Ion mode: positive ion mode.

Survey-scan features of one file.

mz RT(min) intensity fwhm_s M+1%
163.948 18.88 1.5e1 30 -
135.954 18.88 1.5e1 30 -
409.768 18.88 1.1e1 14 -
100.965 18.88 1.1e1 16 -
110.986 18.88 1.0e1 10 -
103.971 18.91 1.3e1 18 -
126.981 18.91 6.1e0 8 -
140.961 18.93 1.6e1 12 -
155.978 18.93 8.1e0 9 -
505.700 18.93 4.1e0 9 -
188.989 18.94 7.1e0 12 -
298.880 18.96 1.2e1 9 -
400.771 18.98 5.8e0 7 -
299.872 18.98 5.1e0 8 -
407.770 18.99 1.4e1 32 -
329.855 18.99 4.1e0 9 -
408.778 19.01 7.1e0 6 -
412.808 19.01 7.1e0 9 -
125.977 19.06 1.0e1 6 -
179.084 19.06 8.1e0 8 -
263.837 19.06 6.1e0 9 -
405.769 19.08 7.4e0 8 -
444.794 19.08 5.7e0 7 -
130.977 19.10 1.8e1 18 -
110.983 19.10 8.1e0 10 -
301.872 19.10 6.7e0 9 -
117.987 19.11 1.5e1 6 -
384.860 19.11 1.0e1 6 -
144.972 19.13 1.5e1 14 -
403.777 19.13 1.3e1 14 -
404.793 19.13 6.1e0 9 -
125.973 19.15 1.2e1 7 -
438.789 19.15 7.1e0 7 -
221.100 19.16 8.6e0 9 -
282.068 19.16 5.1e0 7 -
302.873 19.18 9.1e0 4 -
393.931 19.18 4.1e0 8 -
137.970 19.22 1.4e1 8 -
113.974 19.22 1.1e1 7 -
299.874 19.22 8.2e0 5 -
